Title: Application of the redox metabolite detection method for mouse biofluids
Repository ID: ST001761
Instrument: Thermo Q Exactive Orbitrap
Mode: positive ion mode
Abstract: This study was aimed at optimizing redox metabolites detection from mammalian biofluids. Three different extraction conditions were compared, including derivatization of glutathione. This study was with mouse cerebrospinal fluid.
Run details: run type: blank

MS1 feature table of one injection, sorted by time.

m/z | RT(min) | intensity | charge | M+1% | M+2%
297.897 | 12.16 | 4.9e4 | - | - | -
338.924 | 12.16 | 4.5e4 | - | - | -
292.942 | 12.16 | 3.8e4 | - | - | -
319.879 | 12.16 | 3.4e4 | - | - | -
258.967 | 12.16 | 3.3e4 | - | - | -
131.086 | 12.16 | 3.2e4 | - | - | -
141.102 | 12.16 | 3.2e4 | - | - | -
264.883 | 12.16 | 3.1e4 | - | - | -
464.144 | 12.16 | 2.6e4 | - | - | -
326.146 | 12.16 | 2.2e4 | - | - | -
179.128 | 12.19 | 3.1e4 | - | - | -
550.218 | 12.19 | 3.0e4 | - | - | -
199.930 | 12.19 | 2.9e4 | - | - | -
468.389 | 12.19 | 2.7e4 | - | - | -
251.070 | 12.19 | 2.6e4 | - | - | -
362.211 | 12.19 | 2.5e4 | - | - | -
444.332 | 12.19 | 2.5e4 | - | - | -
157.122 | 12.19 | 2.4e4 | - | - | -
141.139 | 12.19 | 2.2e4 | - | - | -
131.974 | 12.19 | 1.8e4 | - | - | -
306.851 | 12.23 | 4.1e4 | - | - | -
264.895 | 12.23 | 3.7e4 | - | - | -
158.913 | 12.23 | 3.2e4 | - | - | -
404.819 | 12.23 | 3.1e4 | - | - | -
99.092 | 12.23 | 2.8e4 | - | - | -
221.074 | 12.23 | 2.6e4 | - | - | -
303.901 | 12.23 | 2.5e4 | - | - | -
128.071 | 12.23 | 2.4e4 | - | - | -
187.133 | 12.23 | 2.1e4 | - | - | -
180.894 | 12.27 | 4.6e4 | - | - | -
138.055 | 12.27 | 3.2e4 | - | - | -
759.220 | 12.27 | 2.8e4 | - | - | -
600.519 | 12.27 | 2.2e4 | - | - | -
109.076 | 12.27 | 2.2e4 | - | - | -
535.265 | 12.30 | 4.7e4 | - | - | -
209.154 | 12.30 | 3.3e4 | - | - | -
189.149 | 12.30 | 2.9e4 | - | - | -
327.078 | 12.30 | 2.9e4 | - | - | -
198.896 | 12.30 | 2.8e4 | - | - | -
156.102 | 12.30 | 2.8e4 | - | - | -
448.349 | 12.30 | 2.4e4 | - | - | -
189.123 | 12.30 | 2.2e4 | - | - | -
262.165 | 12.30 | 2.2e4 | - | - | -
239.922 | 12.34 | 6.4e4 | - | - | -
580.322 | 12.34 | 5.4e4 | - | - | -
488.300 | 12.34 | 3.9e4 | - | - | -
172.097 | 12.34 | 3.8e4 | - | - | -
245.023 | 12.34 | 3.8e4 | - | - | -
424.363 | 12.34 | 3.7e4 | - | - | -
163.991 | 12.34 | 3.6e4 | - | - | -
312.167 | 12.34 | 3.6e4 | - | - | -
403.305 | 12.34 | 3.3e4 | - | - | -
278.269 | 12.34 | 3.2e4 | - | - | -
168.113 | 12.34 | 3.2e4 | - | - | -
315.252 | 12.34 | 3.1e4 | - | - | -
198.113 | 12.34 | 3.1e4 | - | - | -
230.175 | 12.34 | 3.1e4 | - | - | -
127.075 | 12.34 | 2.8e4 | - | - | -
472.339 | 12.34 | 2.7e4 | - | - | -
97.076 | 12.34 | 2.6e4 | - | - | -
247.226 | 12.34 | 2.6e4 | - | - | -
259.190 | 12.34 | 2.6e4 | - | - | -
294.206 | 12.34 | 2.4e4 | - | - | -
127.112 | 12.34 | 2.3e4 | - | - | -
89.071 | 12.34 | 2.2e4 | - | - | -
72.081 | 12.34 | 2.1e4 | - | - | -
154.134 | 12.38 | 3.3e4 | - | - | -
122.071 | 12.38 | 3.2e4 | - | - | -
140.107 | 12.38 | 3.0e4 | - | - | -
173.154 | 12.38 | 2.7e4 | - | - | -
111.117 | 12.38 | 2.7e4 | - | - | -
220.177 | 12.38 | 2.6e4 | - | - | -
332.279 | 12.38 | 2.4e4 | - | - | -
213.185 | 12.38 | 2.3e4 | - | - | -
87.044 | 12.38 | 2.0e4 | - | - | -
221.138 | 12.41 | 3.1e4 | - | - | -
297.960 | 12.41 | 2.7e4 | - | - | -
342.170 | 12.41 | 2.4e4 | - | - | -
133.101 | 12.41 | 2.0e4 | - | - | -
142.098 | 12.45 | 3.4e4 | - | - | -
82.014 | 12.45 | 3.2e4 | - | - | -
222.112 | 12.45 | 2.5e4 | - | - | -
197.154 | 12.45 | 2.3e4 | - | - | -
380.336 | 12.45 | 2.3e4 | - | - | -
526.431 | 12.49 | 3.6e4 | - | - | -
74.099 | 12.49 | 3.5e4 | - | - | -
127.123 | 12.49 | 3.5e4 | - | - | -
154.086 | 12.49 | 3.0e4 | - | - | -
272.258 | 12.49 | 2.5e4 | - | - | -
432.237 | 12.49 | 2.1e4 | - | - | -
120.972 | 12.52 | 4.0e4 | - | - | -
200.201 | 12.52 | 3.0e4 | - | - | -
125.038 | 12.52 | 3.0e4 | - | - | -
135.080 | 12.52 | 2.9e4 | - | - | -
262.165 | 12.52 | 2.1e4 | - | - | -
100.024 | 12.52 | 2.0e4 | - | - | -
178.131 | 12.56 | 3.4e4 | - | - | -
205.144 | 12.56 | 2.7e4 | - | - | -
185.154 | 12.56 | 2.5e4 | - | - | -
249.206 | 12.56 | 2.4e4 | - | - | -
